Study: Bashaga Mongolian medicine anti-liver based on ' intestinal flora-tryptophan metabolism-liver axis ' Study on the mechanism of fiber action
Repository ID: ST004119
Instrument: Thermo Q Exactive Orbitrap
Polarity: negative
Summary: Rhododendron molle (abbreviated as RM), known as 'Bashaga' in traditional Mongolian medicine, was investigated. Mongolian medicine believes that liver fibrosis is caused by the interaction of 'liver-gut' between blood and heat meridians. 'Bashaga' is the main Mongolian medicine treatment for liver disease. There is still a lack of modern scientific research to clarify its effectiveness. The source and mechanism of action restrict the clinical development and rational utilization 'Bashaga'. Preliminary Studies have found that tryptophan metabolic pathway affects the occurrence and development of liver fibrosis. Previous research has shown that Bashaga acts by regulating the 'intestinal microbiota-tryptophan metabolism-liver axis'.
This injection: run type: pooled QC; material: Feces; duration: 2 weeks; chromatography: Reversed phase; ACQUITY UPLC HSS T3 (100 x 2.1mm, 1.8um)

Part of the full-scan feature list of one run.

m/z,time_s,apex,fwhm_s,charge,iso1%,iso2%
485.327,289,9.7e4,9,-,-,-
385.205,289,9.7e4,11,-,-,-
569.314,289,8.6e4,17,-,-,-
565.283,289,7.7e4,31,-,-,-
498.250,289,7.6e4,9,-,-,-
241.144,289,7.5e4,17,-,-,-
219.845,289,7.3e4,20,-,-,-
395.153,289,6.6e4,9,-,-,-
376.216,289,5.9e4,11,-,-,-
279.796,289,5.8e4,15,-,-,-
543.263,289,5.4e4,13,-,-,-
247.892,289,5.3e4,20,-,-,-
383.244,289,4.3e4,17,-,-,-
448.315,289,4.2e4,15,-,-,-
213.883,289,3.8e4,17,-,-,-
423.205,289,3.6e4,31,-,-,-
187.097,289,3.4e4,13,-,-,-
467.249,289,3.1e4,11,-,-,-
397.259,289,3.0e4,7,-,-,-
229.180,289,2.9e4,26,-,-,-
229.916,289,2.9e4,13,-,-,-
179.070,289,2.6e4,22,-,-,-
162.055,289,2.5e4,28,-,-,-
307.192,289,2.4e4,17,-,-,-
201.113,289,2.4e4,11,-,-,-
526.321,291,4.4e5,9,1,40,-
174.955,291,3.9e5,158,-,-,-
503.338,291,2.9e5,13,1,41,-
267.127,291,2.6e5,7,-,-,-
381.960,291,2.5e5,7,-,-,-
383.957,291,2.2e5,9,-,-,-
221.118,291,1.8e5,7,-,-,-
553.320,291,1.8e5,11,1,23,-
524.305,291,1.7e5,11,-,-,-
191.945,291,1.5e5,17,-,-,-
497.349,291,1.3e5,13,-,-,-
209.948,291,1.3e5,20,-,-,-
505.317,291,9.4e4,20,-,-,-
208.936,291,9.0e4,17,-,-,-
227.128,291,7.6e4,11,-,-,-
